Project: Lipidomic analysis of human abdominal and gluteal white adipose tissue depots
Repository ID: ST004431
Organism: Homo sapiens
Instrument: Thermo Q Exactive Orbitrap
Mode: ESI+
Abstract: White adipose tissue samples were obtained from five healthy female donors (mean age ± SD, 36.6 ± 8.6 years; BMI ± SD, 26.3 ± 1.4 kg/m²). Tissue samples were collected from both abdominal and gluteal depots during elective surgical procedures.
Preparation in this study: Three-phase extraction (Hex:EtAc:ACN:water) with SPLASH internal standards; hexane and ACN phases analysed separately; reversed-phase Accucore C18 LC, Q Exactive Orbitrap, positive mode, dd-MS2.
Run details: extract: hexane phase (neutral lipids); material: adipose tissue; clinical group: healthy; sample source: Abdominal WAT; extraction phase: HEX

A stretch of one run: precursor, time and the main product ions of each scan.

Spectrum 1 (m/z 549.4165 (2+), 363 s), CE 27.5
1) peak 83.0862 I=12.8
2) peak 85.1019 I=21.0
3) peak 87.0446 I=18.0
4) peak 89.0603 I=100.0
5) peak 95.0861 I=12.9
6) peak 97.1018 I=16.8
7) peak 117.0913 I=10.7
8) peak 133.0862 I=100.0
9) peak 149.1174 I=14.7
10) peak 177.1125 I=36.9

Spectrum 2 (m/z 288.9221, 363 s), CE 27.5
1) peak 90.9773 I=100.0
2) peak 96.9643 I=3.9
3) peak 220.9349 I=13.1

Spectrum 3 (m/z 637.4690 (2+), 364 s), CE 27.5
1) peak 89.0603 I=44.4
2) peak 117.0914 I=6.1
3) peak 133.0862 I=47.2
4) peak 149.1175 I=7.7
5) peak 177.1122 I=22.8
6) peak 337.0238 I=7.1
7) peak 393.0865 I=9.7
8) peak 469.1199 I=6.8
9) peak 525.1814 I=44.6
10) peak 581.2437 I=100.0

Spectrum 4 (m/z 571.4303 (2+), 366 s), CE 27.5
1) peak 85.1018 I=9.4
2) peak 87.0447 I=16.1
3) peak 89.0603 I=100.0
4) peak 96.9631 I=20.0
5) peak 117.0915 I=7.3
6) peak 131.0706 I=8.4
7) peak 133.0862 I=77.5
8) peak 149.1173 I=12.7
9) peak 164.9204 I=14.4
10) peak 177.1124 I=32.8

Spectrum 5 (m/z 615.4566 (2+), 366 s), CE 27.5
1) peak 85.1019 I=14.7
2) peak 87.0447 I=17.9
3) peak 89.0604 I=98.1
4) peak 96.9644 I=11.6
5) peak 117.0914 I=11.8
6) peak 133.0862 I=100.0
7) peak 149.1175 I=16.3
8) peak 177.1124 I=40.4
9) peak 221.1386 I=8.7
10) peak 343.1314 I=9.1

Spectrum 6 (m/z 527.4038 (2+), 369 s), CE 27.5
1) peak 85.1018 I=19.0
2) peak 87.0448 I=16.5
3) peak 89.0603 I=100.0
4) peak 133.0862 I=98.9
5) peak 149.1175 I=17.0
6) peak 155.0994 I=7.7
7) peak 164.9207 I=35.3
8) peak 177.1124 I=33.2
9) peak 306.8527 I=10.3
10) peak 357.1468 I=15.1

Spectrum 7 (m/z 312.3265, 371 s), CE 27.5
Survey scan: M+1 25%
1) peak 57.0706 I=0.9
2) peak 74.0971 I=0.7
3) peak 90.9772 I=2.0
4) peak 91.0547 I=0.8
5) peak 96.9634 I=2.3
6) peak 107.9673 I=2.7
7) peak 158.9643 I=0.8
8) peak 164.9209 I=1.2
9) peak 172.2062 I=1.0
10) peak 312.3264 I=100.0

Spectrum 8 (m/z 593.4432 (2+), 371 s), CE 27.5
1) peak 83.0861 I=12.7
2) peak 85.1019 I=30.0
3) peak 87.0447 I=19.3
4) peak 89.0603 I=100.0
5) peak 96.9632 I=15.3
6) peak 117.0914 I=12.9
7) peak 133.0862 I=99.2
8) peak 149.1175 I=15.6
9) peak 177.1125 I=41.9
10) peak 221.1387 I=15.2

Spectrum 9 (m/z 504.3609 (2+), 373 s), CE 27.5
1) peak 89.0603 I=14.6
2) peak 102.0919 I=11.8
3) peak 133.0864 I=14.8
4) peak 164.9205 I=14.0
5) peak 232.9078 I=27.1
6) peak 300.8960 I=16.5
7) peak 347.1773 I=100.0
8) peak 403.2402 I=36.6
9) peak 407.2351 I=23.7
10) peak 463.2970 I=17.9

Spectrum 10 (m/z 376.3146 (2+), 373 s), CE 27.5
1) peak 62.0609 I=19.0
2) peak 81.0705 I=11.2
3) peak 102.0919 I=100.0
4) peak 123.1172 I=48.9
5) peak 302.1965 I=37.1
6) peak 311.2947 I=33.1
7) peak 368.3527 I=56.4
8) peak 376.3136 I=33.7
9) peak 441.3328 I=8.3
10) peak 568.4581 I=20.3

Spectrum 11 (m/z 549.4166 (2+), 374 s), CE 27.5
1) peak 83.0863 I=13.1
2) peak 85.1019 I=21.9
3) peak 87.0447 I=13.7
4) peak 89.0603 I=100.0
5) peak 95.0862 I=16.3
6) peak 96.9640 I=13.1
7) peak 133.0862 I=90.9
8) peak 149.1176 I=18.6
9) peak 177.1124 I=33.2
10) peak 549.4135 I=16.0

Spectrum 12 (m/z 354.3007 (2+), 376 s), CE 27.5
1) peak 58.0660 I=55.8
2) peak 103.0759 I=76.0
3) peak 123.1171 I=58.5
4) peak 140.1435 I=22.2
5) peak 212.1648 I=18.1
6) peak 258.1703 I=100.0
7) peak 311.2946 I=61.3
8) peak 354.3005 I=57.6
9) peak 368.3526 I=63.9
10) peak 397.3066 I=21.9

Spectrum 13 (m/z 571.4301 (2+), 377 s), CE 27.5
1) peak 85.1019 I=15.8
2) peak 87.0447 I=15.4
3) peak 89.0603 I=94.4
4) peak 96.9650 I=8.4
5) peak 117.0913 I=10.9
6) peak 133.0862 I=100.0
7) peak 149.1175 I=10.9
8) peak 164.9208 I=18.0
9) peak 177.1124 I=34.9
10) peak 221.1388 I=7.5

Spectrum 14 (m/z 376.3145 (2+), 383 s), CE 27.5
1) peak 62.0609 I=26.5
2) peak 102.0919 I=100.0
3) peak 123.1172 I=52.9
4) peak 135.1171 I=16.9
5) peak 164.9208 I=14.5
6) peak 302.1967 I=41.6
7) peak 311.2947 I=36.8
8) peak 368.3527 I=74.0
9) peak 376.3140 I=28.1
10) peak 568.4581 I=18.8

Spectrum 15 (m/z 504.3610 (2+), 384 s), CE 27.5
1) peak 307.1097 I=9.6
2) peak 308.1131 I=11.5
3) peak 335.1414 I=8.3
4) peak 336.1444 I=12.3
5) peak 363.1721 I=13.2
6) peak 364.1758 I=27.3
7) peak 391.2038 I=38.1
8) peak 392.2072 I=100.0
9) peak 424.2332 I=8.5
10) peak 448.2700 I=39.9

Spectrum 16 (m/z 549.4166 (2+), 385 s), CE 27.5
1) peak 85.1018 I=10.8
2) peak 89.0603 I=45.5
3) peak 133.0862 I=39.1
4) peak 177.1125 I=12.6
5) peak 364.1753 I=11.6
6) peak 391.2034 I=39.1
7) peak 392.2071 I=86.5
8) peak 447.2668 I=24.4
9) peak 448.2701 I=100.0
10) peak 504.3322 I=48.5

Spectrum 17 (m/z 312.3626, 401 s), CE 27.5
1) peak 90.9773 I=8.1
2) peak 107.9672 I=7.8
3) peak 164.9207 I=3.5
4) peak 312.3627 I=100.0

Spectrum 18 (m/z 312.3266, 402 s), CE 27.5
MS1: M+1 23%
1) peak 57.0707 I=0.6
2) peak 65.9680 I=0.9
3) peak 90.9772 I=1.4
4) peak 107.9673 I=1.3
5) peak 164.9209 I=0.6
6) peak 172.2062 I=0.6
7) peak 312.3265 I=100.0

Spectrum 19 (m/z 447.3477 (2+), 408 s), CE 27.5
1) peak 71.0863 I=84.7
2) peak 85.1018 I=100.0
3) peak 89.0603 I=24.4
4) peak 90.9772 I=20.2
5) peak 107.9673 I=19.8
6) peak 149.0236 I=58.2
7) peak 158.9642 I=22.8
8) peak 167.0342 I=13.9
9) peak 226.9518 I=19.6
10) peak 294.8788 I=14.6

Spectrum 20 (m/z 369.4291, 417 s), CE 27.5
1) peak 80.9486 I=5.9
2) peak 90.9772 I=3.5
3) peak 96.9654 I=2.1
4) peak 107.9672 I=4.9
5) peak 164.9207 I=8.4
6) peak 232.9087 I=3.3
7) peak 324.3264 I=3.4
8) peak 327.0782 I=65.4
9) peak 328.0811 I=3.1
10) peak 369.4287 I=100.0

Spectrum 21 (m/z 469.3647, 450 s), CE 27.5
1) peak 96.9634 I=5.9
2) peak 171.0055 I=21.4
3) peak 189.0161 I=18.0
4) peak 329.1726 I=100.0
5) peak 469.3646 I=71.6

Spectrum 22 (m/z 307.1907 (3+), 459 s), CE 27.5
1) peak 65.6532 I=10.6
2) peak 71.0863 I=6.5
3) peak 85.1018 I=6.8
4) peak 149.0236 I=100.0
5) peak 164.9207 I=75.0
6) peak 167.0341 I=12.8
7) peak 180.8947 I=5.1
8) peak 191.0705 I=14.7
9) peak 209.0812 I=21.5
10) peak 222.8792 I=3.9

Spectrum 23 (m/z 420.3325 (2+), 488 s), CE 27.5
1) peak 80.9486 I=39.7
2) peak 89.0603 I=35.6
3) peak 90.9772 I=32.5
4) peak 96.9642 I=30.9
5) peak 133.0862 I=26.0
6) peak 135.1171 I=100.0
7) peak 151.0967 I=26.1
8) peak 191.1797 I=35.4
9) peak 195.1230 I=81.9
10) peak 216.9228 I=35.9

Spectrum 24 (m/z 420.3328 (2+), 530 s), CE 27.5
1) peak 65.9592 I=32.2
2) peak 80.9485 I=30.4
3) peak 89.0603 I=35.8
4) peak 90.9772 I=29.9
5) peak 95.0861 I=30.2
6) peak 135.1171 I=87.7
7) peak 158.9644 I=33.6
8) peak 191.1797 I=42.6
9) peak 195.1230 I=100.0
10) peak 216.9227 I=36.0

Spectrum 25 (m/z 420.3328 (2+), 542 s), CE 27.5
1) peak 71.0863 I=31.3
2) peak 80.9485 I=61.1
3) peak 89.0603 I=48.2
4) peak 90.9773 I=45.6
5) peak 135.1171 I=97.6
6) peak 158.9644 I=53.3
7) peak 191.1796 I=49.7
8) peak 195.1230 I=100.0
9) peak 216.9229 I=56.8
10) peak 226.9517 I=29.8

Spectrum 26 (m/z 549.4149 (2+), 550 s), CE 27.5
1) peak 89.0603 I=12.6
2) peak 95.0860 I=9.2
3) peak 127.1119 I=7.4
4) peak 133.0861 I=12.9
5) peak 155.1431 I=9.7
6) peak 355.2845 I=46.5
7) peak 377.2664 I=33.6
8) peak 383.3161 I=23.6
9) peak 405.2979 I=17.2
10) peak 549.4135 I=100.0

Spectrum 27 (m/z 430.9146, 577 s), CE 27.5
1) peak 90.9772 I=39.0
2) peak 158.9643 I=44.6
3) peak 164.0835 I=48.3
4) peak 165.0914 I=100.0
5) peak 166.0943 I=16.0
6) peak 205.1226 I=14.0
7) peak 224.1410 I=6.4
8) peak 226.9516 I=19.0
9) peak 294.8786 I=4.5
10) peak 371.1635 I=3.1

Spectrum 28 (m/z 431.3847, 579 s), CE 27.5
1) peak 80.9485 I=11.2
2) peak 90.9773 I=99.0
3) peak 158.9643 I=100.0
4) peak 164.0834 I=26.9
5) peak 164.9208 I=15.1
6) peak 165.0919 I=40.2
7) peak 166.0946 I=28.0
8) peak 226.9517 I=48.0
9) peak 371.1641 I=9.0
10) peak 431.3849 I=88.7

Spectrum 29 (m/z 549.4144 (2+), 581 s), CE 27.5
1) peak 81.0706 I=11.0
2) peak 89.0603 I=19.5
3) peak 95.0861 I=9.7
4) peak 109.1016 I=9.9
5) peak 133.0862 I=18.7
6) peak 355.2847 I=39.0
7) peak 377.2666 I=31.9
8) peak 383.3158 I=21.1
9) peak 405.2985 I=13.5
10) peak 549.4136 I=100.0

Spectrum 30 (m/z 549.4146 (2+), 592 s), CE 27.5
1) peak 81.0707 I=10.0
2) peak 85.1018 I=14.4
3) peak 89.0603 I=29.7
4) peak 95.0860 I=13.6
5) peak 133.0863 I=24.3
6) peak 355.2849 I=36.4
7) peak 377.2672 I=28.0
8) peak 383.3162 I=18.9
9) peak 405.2984 I=16.2
10) peak 549.4136 I=100.0

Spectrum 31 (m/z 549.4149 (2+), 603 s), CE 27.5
1) peak 81.0706 I=15.2
2) peak 89.0604 I=35.0
3) peak 95.0862 I=18.2
4) peak 109.1017 I=10.5
5) peak 133.0862 I=25.4
6) peak 355.2846 I=37.3
7) peak 377.2669 I=25.0
8) peak 383.3158 I=19.0
9) peak 405.2991 I=11.1
10) peak 549.4135 I=100.0

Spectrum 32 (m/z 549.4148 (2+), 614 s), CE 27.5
1) peak 81.0706 I=16.0
2) peak 85.1018 I=15.3
3) peak 89.0603 I=31.7
4) peak 95.0862 I=21.8
5) peak 133.0862 I=28.0
6) peak 355.2847 I=38.9
7) peak 377.2665 I=33.5
8) peak 383.3157 I=18.8
9) peak 405.2979 I=14.6
10) peak 549.4136 I=100.0

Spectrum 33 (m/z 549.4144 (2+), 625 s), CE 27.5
1) peak 81.0705 I=16.9
2) peak 83.0862 I=11.4
3) peak 89.0603 I=21.8
4) peak 95.0861 I=17.4
5) peak 133.0862 I=22.1
6) peak 355.2847 I=48.6
7) peak 377.2666 I=31.2
8) peak 383.3159 I=21.3
9) peak 405.2978 I=13.3
10) peak 549.4133 I=100.0

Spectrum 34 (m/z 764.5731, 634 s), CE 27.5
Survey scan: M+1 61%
1) peak 102.1282 I=100.0

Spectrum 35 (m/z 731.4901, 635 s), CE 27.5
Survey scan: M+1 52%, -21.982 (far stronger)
1) peak 69.0456 I=100.0

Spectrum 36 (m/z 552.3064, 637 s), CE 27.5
1) peak 57.0707 I=11.9
2) peak 327.0782 I=9.1
3) peak 328.0816 I=10.2
4) peak 383.1410 I=23.0
5) peak 384.1444 I=42.1
6) peak 439.2039 I=28.2
7) peak 440.2074 I=92.8
8) peak 495.2664 I=13.5
9) peak 496.2701 I=100.0
10) peak 500.2647 I=10.6

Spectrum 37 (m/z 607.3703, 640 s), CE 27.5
1) peak 55.0295 I=5.4
2) peak 57.0707 I=4.6
3) peak 383.1411 I=14.4
4) peak 439.2041 I=51.4
5) peak 495.2667 I=100.0
6) peak 499.2615 I=5.9
7) peak 551.3293 I=11.8
8) peak 555.3242 I=13.4

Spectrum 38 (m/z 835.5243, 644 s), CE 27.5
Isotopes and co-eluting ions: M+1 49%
1) peak 96.9631 I=4.6
2) peak 173.0788 I=100.0
3) peak 685.4367 I=4.3

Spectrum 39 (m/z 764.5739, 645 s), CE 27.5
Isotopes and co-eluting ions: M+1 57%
1) peak 102.1282 I=100.0

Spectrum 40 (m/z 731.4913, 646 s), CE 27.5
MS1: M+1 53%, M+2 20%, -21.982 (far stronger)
1) peak 69.0456 I=100.0

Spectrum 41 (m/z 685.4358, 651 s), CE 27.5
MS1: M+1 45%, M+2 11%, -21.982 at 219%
1) peak 65.9161 I=0.6
2) peak 685.4370 I=100.0

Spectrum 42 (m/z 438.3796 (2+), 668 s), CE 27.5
1) peak 65.6779 I=37.4
2) peak 80.9485 I=26.3
3) peak 89.0603 I=82.7
4) peak 90.9772 I=25.7
5) peak 107.9672 I=23.0
6) peak 133.0862 I=100.0
7) peak 158.9643 I=18.7
8) peak 177.1124 I=15.9
9) peak 216.9226 I=18.8
10) peak 239.1492 I=73.0

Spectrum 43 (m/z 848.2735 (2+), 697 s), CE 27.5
1) peak 285.0100 I=23.7
2) peak 299.0620 I=37.4
3) peak 355.0703 I=100.0
4) peak 359.0288 I=52.8
5) peak 415.1281 I=22.3
6) peak 419.0865 I=14.6
7) peak 429.0892 I=17.7
8) peak 549.4885 I=40.8
9) peak 575.5042 I=28.4
10) peak 577.5199 I=19.0

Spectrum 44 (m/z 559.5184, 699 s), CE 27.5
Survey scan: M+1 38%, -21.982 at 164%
1) peak 96.9644 I=1.3
2) peak 559.5183 I=100.0

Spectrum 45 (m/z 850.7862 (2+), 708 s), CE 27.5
1) peak 123.1172 I=5.2
2) peak 239.2374 I=6.9
3) peak 265.2531 I=6.3
4) peak 549.4890 I=8.3
5) peak 550.4919 I=5.6
6) peak 551.5039 I=53.8
7) peak 576.5072 I=4.2
8) peak 577.5198 I=100.0
9) peak 579.5298 I=3.6
10) peak 605.5489 I=6.4

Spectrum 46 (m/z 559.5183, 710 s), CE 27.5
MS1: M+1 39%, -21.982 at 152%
1) peak 559.4279 I=0.7
2) peak 559.5184 I=100.0
3) peak 559.5909 I=0.5
4) peak 559.6086 I=0.7

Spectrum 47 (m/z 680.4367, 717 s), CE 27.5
1) peak 56.9164 I=4.2
2) peak 399.1183 I=4.1
3) peak 400.1220 I=5.3
4) peak 455.1810 I=16.5
5) peak 456.1846 I=26.3
6) peak 495.2667 I=14.2
7) peak 511.2440 I=40.1
8) peak 512.2474 I=100.0
9) peak 551.3295 I=10.4
10) peak 607.3922 I=4.0

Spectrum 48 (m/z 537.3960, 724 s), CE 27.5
1) peak 281.2955 I=24.0
2) peak 282.2795 I=100.0
3) peak 299.3060 I=23.4
4) peak 537.3956 I=28.4

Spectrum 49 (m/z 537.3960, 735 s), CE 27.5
1) peak 281.2954 I=23.3
2) peak 282.2794 I=100.0
3) peak 299.3060 I=25.0
4) peak 537.3957 I=39.9

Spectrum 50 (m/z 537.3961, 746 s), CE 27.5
1) peak 65.9550 I=5.8
2) peak 281.2955 I=25.2
3) peak 282.2794 I=100.0
4) peak 299.3060 I=24.7
5) peak 537.3956 I=58.2

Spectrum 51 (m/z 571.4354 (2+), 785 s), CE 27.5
1) peak 85.1019 I=11.6
2) peak 87.0447 I=16.5
3) peak 89.0603 I=95.6
4) peak 96.9624 I=25.8
5) peak 96.9659 I=20.1
6) peak 133.0862 I=100.0
7) peak 149.1174 I=14.5
8) peak 164.9208 I=13.3
9) peak 177.1122 I=31.6
10) peak 513.0948 I=12.5

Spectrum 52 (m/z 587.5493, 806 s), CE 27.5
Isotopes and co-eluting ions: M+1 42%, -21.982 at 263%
1) peak 587.4522 I=0.7
2) peak 587.4720 I=0.5
3) peak 587.5496 I=100.0
4) peak 587.6472 I=0.6

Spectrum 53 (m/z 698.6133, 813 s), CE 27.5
1) peak 91.0580 I=17.6
2) peak 167.0557 I=41.7
3) peak 209.1026 I=17.6
4) peak 221.0844 I=17.4
5) peak 225.0431 I=72.9
6) peak 239.0952 I=100.0
7) peak 281.1422 I=15.0
8) peak 285.1006 I=12.5
9) peak 295.1034 I=15.9
10) peak 299.0620 I=47.9

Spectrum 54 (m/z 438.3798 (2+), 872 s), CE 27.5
1) peak 80.9485 I=39.5
2) peak 89.0603 I=72.6
3) peak 90.9772 I=33.1
4) peak 96.9634 I=25.8
5) peak 107.9674 I=27.8
6) peak 133.0862 I=100.0
7) peak 158.9643 I=26.7
8) peak 177.1124 I=16.1
9) peak 216.9230 I=36.1
10) peak 239.1492 I=83.2

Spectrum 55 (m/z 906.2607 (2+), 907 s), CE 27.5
1) peak 167.0557 I=22.0
2) peak 225.0431 I=32.4
3) peak 239.0952 I=60.3
4) peak 285.0099 I=20.0
5) peak 299.0620 I=59.6
6) peak 355.0701 I=82.1
7) peak 359.0286 I=100.0
8) peak 415.1279 I=21.6
9) peak 419.0864 I=22.2
10) peak 429.0893 I=41.7

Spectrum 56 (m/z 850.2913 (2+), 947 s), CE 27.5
1) peak 167.0557 I=37.6
2) peak 225.0432 I=56.8
3) peak 227.0395 I=31.4
4) peak 239.0952 I=100.0
5) peak 240.0952 I=39.0
6) peak 241.0916 I=58.5
7) peak 299.0621 I=31.7
8) peak 301.0586 I=29.2
9) peak 551.5037 I=46.2
10) peak 577.5197 I=81.2

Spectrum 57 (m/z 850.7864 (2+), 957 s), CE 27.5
1) peak 225.0433 I=5.0
2) peak 239.0952 I=9.1
3) peak 239.2373 I=6.9
4) peak 241.0914 I=4.7
5) peak 265.2528 I=6.9
6) peak 549.4890 I=11.4
7) peak 550.4922 I=5.1
8) peak 551.5040 I=53.9
9) peak 577.5198 I=100.0
10) peak 605.5496 I=5.5

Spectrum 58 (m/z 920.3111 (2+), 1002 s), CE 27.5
1) peak 149.0450 I=10.0
2) peak 167.0556 I=25.2
3) peak 209.1026 I=11.5
4) peak 221.0844 I=19.1
5) peak 225.0431 I=58.7
6) peak 239.0951 I=100.0
7) peak 281.1421 I=15.7
8) peak 295.1035 I=24.0
9) peak 299.0619 I=46.6
10) peak 369.1221 I=14.9

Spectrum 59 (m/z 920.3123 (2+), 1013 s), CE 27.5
1) peak 167.0556 I=25.1
2) peak 225.0431 I=58.3
3) peak 239.0952 I=100.0
4) peak 295.1034 I=23.8
5) peak 299.0620 I=45.0
6) peak 317.2089 I=17.1
7) peak 601.5195 I=18.7
8) peak 602.5230 I=40.5
9) peak 604.5387 I=25.5
10) peak 637.4803 I=24.5

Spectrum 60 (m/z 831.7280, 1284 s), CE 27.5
1) peak 71.0863 I=52.9
2) peak 95.0862 I=60.9
3) peak 96.9649 I=100.0
4) peak 230.0270 I=36.5
5) peak 325.1133 I=31.9
6) peak 466.4479 I=32.8
7) peak 468.0522 I=33.2
8) peak 574.4922 I=37.8
9) peak 692.4294 I=36.7
10) peak 742.7239 I=31.3

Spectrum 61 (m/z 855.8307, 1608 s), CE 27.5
1) peak 71.0863 I=3.9
2) peak 98.9847 I=100.0
3) peak 159.0419 I=30.3
4) peak 551.5045 I=3.4
5) peak 573.4861 I=3.3
6) peak 577.5195 I=5.8
7) peak 599.5015 I=7.5

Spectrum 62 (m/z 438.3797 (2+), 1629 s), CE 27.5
1) peak 80.9485 I=30.6
2) peak 89.0603 I=80.1
3) peak 90.9772 I=23.4
4) peak 107.9672 I=21.0
5) peak 133.0861 I=100.0
6) peak 149.1174 I=11.7
7) peak 158.9644 I=16.6
8) peak 177.1122 I=16.5
9) peak 216.9228 I=22.8
10) peak 239.1491 I=78.3

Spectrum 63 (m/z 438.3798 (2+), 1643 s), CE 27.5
1) peak 66.3511 I=12.5
2) peak 80.9485 I=37.1
3) peak 89.0603 I=88.6
4) peak 90.9772 I=27.5
5) peak 107.9673 I=23.9
6) peak 133.0862 I=100.0
7) peak 158.9643 I=22.5
8) peak 177.1124 I=21.8
9) peak 216.9228 I=26.5
10) peak 239.1492 I=90.6

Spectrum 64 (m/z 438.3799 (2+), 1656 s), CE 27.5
1) peak 65.6558 I=15.9
2) peak 80.9485 I=31.6
3) peak 89.0603 I=74.2
4) peak 90.9772 I=26.1
5) peak 107.9673 I=13.9
6) peak 133.0862 I=100.0
7) peak 158.9643 I=14.5
8) peak 177.1123 I=17.5
9) peak 216.9230 I=31.2
10) peak 239.1492 I=84.6

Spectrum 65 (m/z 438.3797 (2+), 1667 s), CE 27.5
1) peak 65.5358 I=33.7
2) peak 80.9485 I=37.9
3) peak 89.0603 I=88.4
4) peak 90.9772 I=29.4
5) peak 107.9673 I=19.8
6) peak 133.0862 I=100.0
7) peak 158.9642 I=20.0
8) peak 177.1124 I=16.8
9) peak 216.9230 I=25.9
10) peak 239.1491 I=81.2

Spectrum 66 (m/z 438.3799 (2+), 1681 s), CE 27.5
1) peak 65.6684 I=27.4
2) peak 80.9485 I=40.9
3) peak 89.0603 I=87.2
4) peak 90.9772 I=23.6
5) peak 107.9672 I=21.8
6) peak 133.0862 I=100.0
7) peak 158.9642 I=15.7
8) peak 177.1122 I=23.5
9) peak 216.9229 I=27.0
10) peak 239.1491 I=83.7

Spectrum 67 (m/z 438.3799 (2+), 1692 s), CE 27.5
1) peak 80.9484 I=39.0
2) peak 89.0603 I=81.3
3) peak 90.9772 I=26.8
4) peak 107.9673 I=19.3
5) peak 133.0861 I=100.0
6) peak 149.1175 I=12.0
7) peak 158.9642 I=19.0
8) peak 177.1121 I=15.5
9) peak 216.9229 I=31.2
10) peak 239.1491 I=75.4

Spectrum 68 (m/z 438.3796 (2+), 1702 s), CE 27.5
1) peak 65.6695 I=23.3
2) peak 80.9485 I=31.0
3) peak 89.0603 I=74.3
4) peak 90.9772 I=25.2
5) peak 107.9672 I=24.3
6) peak 133.0861 I=100.0
7) peak 149.1175 I=13.7
8) peak 158.9643 I=15.5
9) peak 216.9229 I=22.6
10) peak 239.1491 I=72.9

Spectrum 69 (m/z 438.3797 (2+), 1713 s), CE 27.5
1) peak 80.9485 I=36.9
2) peak 89.0603 I=77.1
3) peak 90.9772 I=31.5
4) peak 107.9672 I=21.8
5) peak 133.0861 I=100.0
6) peak 158.9643 I=19.3
7) peak 177.1124 I=21.4
8) peak 216.9229 I=31.5
9) peak 226.9516 I=12.4
10) peak 239.1491 I=85.9

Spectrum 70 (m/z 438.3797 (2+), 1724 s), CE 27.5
1) peak 80.9485 I=38.0
2) peak 89.0603 I=81.1
3) peak 90.9772 I=25.5
4) peak 107.9672 I=22.2
5) peak 133.0862 I=100.0
6) peak 149.1172 I=11.7
7) peak 158.9643 I=24.5
8) peak 177.1123 I=19.1
9) peak 216.9229 I=25.7
10) peak 239.1491 I=78.5

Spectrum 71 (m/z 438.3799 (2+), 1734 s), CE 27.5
1) peak 80.9486 I=43.1
2) peak 89.0603 I=84.1
3) peak 90.9772 I=27.8
4) peak 107.9673 I=26.9
5) peak 133.0862 I=100.0
6) peak 158.9643 I=26.8
7) peak 177.1124 I=18.9
8) peak 216.9229 I=37.3
9) peak 226.9517 I=14.8
10) peak 239.1492 I=78.0

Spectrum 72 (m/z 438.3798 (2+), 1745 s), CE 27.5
1) peak 80.9485 I=41.7
2) peak 89.0603 I=79.4
3) peak 90.9773 I=28.5
4) peak 107.9673 I=25.2
5) peak 133.0861 I=100.0
6) peak 149.1175 I=11.5
7) peak 158.9643 I=26.0
8) peak 177.1124 I=19.4
9) peak 216.9230 I=34.1
10) peak 239.1491 I=81.8

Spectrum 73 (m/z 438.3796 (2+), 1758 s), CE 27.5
1) peak 66.4209 I=11.4
2) peak 80.9485 I=41.1
3) peak 89.0603 I=84.4
4) peak 90.9772 I=27.2
5) peak 107.9672 I=24.1
6) peak 133.0861 I=100.0
7) peak 158.9643 I=17.7
8) peak 177.1124 I=16.5
9) peak 216.9228 I=29.6
10) peak 239.1491 I=77.3

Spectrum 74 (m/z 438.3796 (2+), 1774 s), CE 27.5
1) peak 80.9485 I=38.2
2) peak 89.0603 I=74.8
3) peak 90.9772 I=31.6
4) peak 107.9672 I=21.5
5) peak 133.0862 I=100.0
6) peak 158.9643 I=24.2
7) peak 177.1123 I=18.9
8) peak 216.9228 I=36.7
9) peak 226.9515 I=12.5
10) peak 239.1492 I=76.4

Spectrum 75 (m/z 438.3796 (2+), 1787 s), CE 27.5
1) peak 65.7982 I=12.0
2) peak 80.9485 I=35.8
3) peak 89.0603 I=80.8
4) peak 90.9772 I=31.8
5) peak 107.9672 I=22.6
6) peak 133.0862 I=100.0
7) peak 158.9643 I=22.4
8) peak 177.1124 I=19.1
9) peak 216.9229 I=33.1
10) peak 239.1491 I=80.8

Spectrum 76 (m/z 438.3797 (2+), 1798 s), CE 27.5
1) peak 65.6723 I=23.6
2) peak 80.9485 I=36.0
3) peak 89.0603 I=74.1
4) peak 90.9772 I=30.3
5) peak 107.9673 I=22.1
6) peak 133.0862 I=100.0
7) peak 158.9643 I=24.7
8) peak 177.1123 I=19.1
9) peak 216.9227 I=31.9
10) peak 239.1491 I=76.7

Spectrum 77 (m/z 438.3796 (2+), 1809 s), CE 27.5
1) peak 80.9485 I=38.4
2) peak 89.0603 I=87.8
3) peak 90.9772 I=29.5
4) peak 107.9673 I=27.8
5) peak 133.0862 I=100.0
6) peak 149.1176 I=16.7
7) peak 158.9643 I=25.5
8) peak 177.1122 I=22.1
9) peak 216.9228 I=33.8
10) peak 239.1492 I=77.6

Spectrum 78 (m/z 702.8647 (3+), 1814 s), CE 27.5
1) peak 158.9642 I=13.2
2) peak 226.9517 I=100.0
3) peak 294.9393 I=5.3
4) peak 362.9266 I=15.9
5) peak 430.9146 I=3.4

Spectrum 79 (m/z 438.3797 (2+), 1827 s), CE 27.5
1) peak 66.3580 I=12.3
2) peak 80.9485 I=42.0
3) peak 89.0603 I=70.4
4) peak 90.9772 I=38.8
5) peak 107.9672 I=27.7
6) peak 133.0861 I=100.0
7) peak 158.9642 I=24.2
8) peak 177.1123 I=19.0
9) peak 216.9228 I=40.0
10) peak 239.1491 I=83.5

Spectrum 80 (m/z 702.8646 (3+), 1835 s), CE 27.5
1) peak 158.9643 I=14.3
2) peak 226.9518 I=100.0
3) peak 294.9391 I=4.6
4) peak 362.9265 I=17.3

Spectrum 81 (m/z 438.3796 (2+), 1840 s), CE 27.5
1) peak 66.3559 I=10.5
2) peak 80.9485 I=38.8
3) peak 89.0603 I=76.6
4) peak 90.9772 I=30.3
5) peak 107.9673 I=23.7
6) peak 133.0862 I=100.0
7) peak 158.9642 I=26.4
8) peak 177.1123 I=18.0
9) peak 216.9229 I=35.3
10) peak 239.1491 I=83.9

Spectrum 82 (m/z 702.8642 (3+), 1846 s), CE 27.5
1) peak 158.9643 I=11.5
2) peak 226.9518 I=100.0
3) peak 294.9395 I=5.5
4) peak 362.9265 I=17.0

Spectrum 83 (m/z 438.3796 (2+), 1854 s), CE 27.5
1) peak 65.5408 I=28.4
2) peak 80.9485 I=39.9
3) peak 89.0603 I=80.9
4) peak 90.9772 I=33.9
5) peak 107.9672 I=28.0
6) peak 133.0862 I=100.0
7) peak 158.9643 I=21.5
8) peak 177.1121 I=18.1
9) peak 216.9229 I=34.1
10) peak 239.1491 I=76.5

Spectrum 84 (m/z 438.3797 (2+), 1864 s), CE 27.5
1) peak 66.0970 I=15.6
2) peak 80.9486 I=39.4
3) peak 89.0603 I=73.6
4) peak 90.9773 I=32.2
5) peak 107.9673 I=22.2
6) peak 133.0862 I=100.0
7) peak 158.9643 I=25.6
8) peak 177.1123 I=15.7
9) peak 216.9229 I=34.7
10) peak 239.1491 I=72.5

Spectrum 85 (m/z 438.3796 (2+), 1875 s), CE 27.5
1) peak 65.6029 I=28.5
2) peak 80.9485 I=41.7
3) peak 89.0603 I=92.7
4) peak 90.9772 I=31.2
5) peak 107.9672 I=28.2
6) peak 133.0862 I=100.0
7) peak 149.1175 I=14.7
8) peak 158.9642 I=19.2
9) peak 216.9230 I=30.6
10) peak 239.1491 I=73.1

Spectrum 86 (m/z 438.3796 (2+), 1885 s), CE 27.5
1) peak 65.6739 I=24.0
2) peak 80.9485 I=45.1
3) peak 89.0603 I=67.8
4) peak 90.9772 I=31.4
5) peak 107.9672 I=24.2
6) peak 133.0862 I=100.0
7) peak 158.9642 I=21.0
8) peak 177.1124 I=19.6
9) peak 216.9230 I=40.1
10) peak 239.1492 I=74.3

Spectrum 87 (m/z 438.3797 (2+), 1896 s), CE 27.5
1) peak 66.3572 I=12.7
2) peak 80.9485 I=39.8
3) peak 89.0603 I=72.9
4) peak 90.9772 I=27.5
5) peak 107.9672 I=28.4
6) peak 133.0862 I=100.0
7) peak 158.9643 I=21.2
8) peak 177.1124 I=20.6
9) peak 216.9229 I=39.2
10) peak 239.1491 I=84.3

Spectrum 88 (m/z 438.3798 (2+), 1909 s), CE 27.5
1) peak 80.9485 I=37.5
2) peak 89.0603 I=85.4
3) peak 90.9772 I=28.9
4) peak 107.9672 I=27.7
5) peak 133.0862 I=100.0
6) peak 158.9643 I=31.2
7) peak 177.1124 I=22.7
8) peak 216.9230 I=40.4
9) peak 226.9517 I=13.6
10) peak 239.1492 I=80.0

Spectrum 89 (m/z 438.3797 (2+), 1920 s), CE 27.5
1) peak 80.9485 I=35.7
2) peak 89.0603 I=76.3
3) peak 90.9772 I=33.5
4) peak 107.9673 I=29.2
5) peak 133.0862 I=100.0
6) peak 158.9643 I=24.7
7) peak 177.1124 I=18.0
8) peak 216.9228 I=39.6
9) peak 226.9515 I=11.5
10) peak 239.1492 I=80.4

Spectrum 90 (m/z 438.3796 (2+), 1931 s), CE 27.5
1) peak 80.9485 I=44.4
2) peak 89.0603 I=89.7
3) peak 90.9772 I=36.9
4) peak 107.9673 I=21.2
5) peak 133.0862 I=100.0
6) peak 158.9643 I=26.4
7) peak 177.1123 I=15.6
8) peak 216.9230 I=41.5
9) peak 226.9517 I=13.2
10) peak 239.1491 I=77.6

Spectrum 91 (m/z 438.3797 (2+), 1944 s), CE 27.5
1) peak 66.0996 I=14.3
2) peak 80.9485 I=38.4
3) peak 89.0603 I=77.1
4) peak 90.9772 I=31.4
5) peak 107.9672 I=28.7
6) peak 133.0862 I=100.0
7) peak 158.9642 I=22.1
8) peak 177.1124 I=16.6
9) peak 216.9230 I=32.9
10) peak 239.1491 I=75.0

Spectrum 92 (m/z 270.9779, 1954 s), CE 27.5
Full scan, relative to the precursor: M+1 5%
1) peak 135.0031 I=100.0

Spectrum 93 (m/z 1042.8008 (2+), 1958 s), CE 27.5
1) peak 158.9642 I=10.9
2) peak 226.9516 I=100.0
3) peak 294.9391 I=13.1
4) peak 362.9264 I=77.1
5) peak 430.9142 I=73.0
6) peak 498.9016 I=14.7
7) peak 566.8890 I=9.4
8) peak 634.8760 I=4.3
9) peak 702.8637 I=4.1

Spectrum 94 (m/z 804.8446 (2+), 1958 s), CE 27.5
1) peak 158.9642 I=30.5
2) peak 226.9516 I=100.0
3) peak 294.9391 I=7.5
4) peak 362.9264 I=40.9
5) peak 430.9142 I=38.3
6) peak 498.9016 I=10.2
7) peak 505.3893 I=4.2
8) peak 566.8889 I=6.8
9) peak 634.8764 I=3.2

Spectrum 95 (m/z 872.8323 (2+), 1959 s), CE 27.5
1) peak 158.9643 I=31.3
2) peak 226.9517 I=100.0
3) peak 294.9392 I=8.6
4) peak 362.9265 I=42.7
5) peak 430.9144 I=51.5
6) peak 498.9020 I=14.9
7) peak 566.8894 I=13.7
8) peak 573.4883 I=6.9
9) peak 575.5043 I=13.7
10) peak 634.8765 I=6.4

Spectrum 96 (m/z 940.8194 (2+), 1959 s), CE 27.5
1) peak 158.9643 I=31.8
2) peak 226.9517 I=100.0
3) peak 294.9392 I=5.9
4) peak 362.9265 I=45.2
5) peak 430.9144 I=59.3
6) peak 498.9018 I=17.2
7) peak 566.8893 I=20.4
8) peak 634.8764 I=12.6
9) peak 702.8643 I=9.1
10) peak 770.8499 I=4.8

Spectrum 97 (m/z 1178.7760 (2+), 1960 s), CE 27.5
1) peak 226.9517 I=72.4
2) peak 294.9392 I=10.4
3) peak 362.9266 I=72.5
4) peak 430.9144 I=100.0
5) peak 498.9019 I=27.5
6) peak 566.8892 I=20.0
7) peak 634.8765 I=8.7
8) peak 702.8646 I=7.4
9) peak 770.8519 I=4.0
10) peak 838.8395 I=3.2

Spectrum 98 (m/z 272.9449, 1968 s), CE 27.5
1) peak 90.9772 I=100.0
2) peak 96.9634 I=5.6
3) peak 204.9571 I=3.6

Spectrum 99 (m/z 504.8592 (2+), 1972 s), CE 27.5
1) peak 89.0602 I=3.6
2) peak 96.9637 I=3.1
3) peak 164.9206 I=21.2
4) peak 232.9080 I=100.0
5) peak 300.8955 I=77.7
6) peak 368.8221 I=35.5
7) peak 368.8823 I=5.5

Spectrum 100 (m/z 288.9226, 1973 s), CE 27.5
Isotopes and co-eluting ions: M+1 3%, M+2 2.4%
1) peak 90.9772 I=100.0
2) peak 220.9347 I=12.1
